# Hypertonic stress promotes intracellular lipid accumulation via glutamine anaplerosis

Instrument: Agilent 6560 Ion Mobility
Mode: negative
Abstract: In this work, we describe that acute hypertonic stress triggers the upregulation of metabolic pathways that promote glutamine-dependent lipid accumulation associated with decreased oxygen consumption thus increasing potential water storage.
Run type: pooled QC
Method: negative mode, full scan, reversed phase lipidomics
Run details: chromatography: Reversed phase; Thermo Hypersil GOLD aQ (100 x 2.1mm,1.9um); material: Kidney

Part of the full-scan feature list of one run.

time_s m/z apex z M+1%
581 233.0032 8.5e3 - -
581 315.0039 8.3e3 - -
582 305.0071 1.0e4 - -
583 445.0136 1.1e4 - -
583 327.0039 9.7e3 - -
583 311.0080 8.2e3 - -
584 791.4859 2.6e4 - -
584 271.0040 8.3e3 - -
585 239.0590 1.1e4 - -
586 244.9962 9.3e3 - -
587 808.5349 9.7e3 - -
587 255.0035 8.4e3 - -
588 792.4907 1.3e4 - -
589 754.5018 1.5e4 1 48
589 313.0062 1.2e4 - -
589 242.9910 1.2e4 - -
590 369.0014 1.3e4 - -
590 262.9936 1.1e4 - -
591 292.9983 8.3e3 - -
592 241.0068 1.2e4 - -
592 283.0050 1.0e4 - -
592 738.5069 9.1e3 - -
592 265.0090 8.8e3 - -
592 219.0041 8.7e3 - -
593 780.5170 1.2e4 1 47
593 267.0048 9.8e3 - -
593 218.9878 8.3e3 - -
593 369.0333 7.9e3 - -
597 254.9877 1.1e4 - -
598 820.5688 1.5e4 1 53
602 251.0099 7.7e3 - -
602 283.0172 7.7e3 - -
603 515.0209 1.3e4 - -
603 170.9876 7.9e3 - -
604 517.0202 1.1e4 - -
604 244.9961 1.1e4 - -
604 818.5510 1.0e4 - -
605 307.0033 1.4e4 - -
605 459.0170 1.1e4 - -
606 717.5133 1.5e4 1 44
606 241.0069 1.5e4 - -
606 369.0065 1.2e4 - -
606 274.9989 1.1e4 - -
606 329.0054 1.1e4 - -
607 862.5796 2.5e4 1 58
607 846.5845 1.6e4 1 57
607 337.0085 1.1e4 - -
607 325.0040 1.1e4 - -
607 267.0061 1.0e4 - -
607 789.5453 9.0e3 - -
607 266.9881 8.9e3 - -
608 817.5017 1.9e4 1 49
608 254.9875 1.3e4 - -
608 385.0075 1.0e4 - -
608 754.5031 8.7e3 - -
609 280.9998 1.4e4 - -
609 252.9909 9.3e3 - -
609 260.9958 7.8e3 - -
610 283.0052 1.2e4 - -
610 212.9983 8.8e3 - -
610 210.9997 8.1e3 - -
611 359.0028 1.4e4 - -
611 317.0042 1.3e4 - -
611 216.9913 9.6e3 - -
612 519.0227 1.2e4 - -
612 451.0159 1.2e4 - -
612 767.4864 1.0e4 - -
612 231.0036 9.7e3 - -
612 270.9991 8.4e3 - -
613 419.0143 1.2e4 - -
613 429.0157 1.1e4 - -
613 263.0028 1.1e4 - -
613 844.5734 9.4e3 - -
613 233.0040 8.8e3 - -
614 879.5020 1.2e4 - -
614 867.5174 9.8e3 1 58
615 276.9965 1.3e4 - -
615 535.0218 1.1e4 - -
616 209.0032 1.2e4 - -
616 479.0209 1.1e4 - -
616 305.0060 1.1e4 - -
618 665.0349 1.1e4 - -
618 343.0061 1.1e4 - -
618 461.0179 9.9e3 - -
619 1191.7676 1.7e4 1 77
619 299.0017 1.2e4 - -
619 843.5185 1.2e4 1 57
619 457.0167 1.1e4 - -
619 789.0451 9.4e3 - -
619 214.9951 8.8e3 - -
619 917.0563 8.0e3 - -
620 915.5973 1.9e4 1 65
620 339.0073 1.6e4 - -
620 204.9907 1.4e4 - -
620 247.0003 1.2e4 - -
621 286.9991 1.4e4 - -
621 397.0125 1.2e4 - -
621 589.0293 1.1e4 - -
621 232.9849 8.6e3 - -
622 301.0048 1.4e4 - -
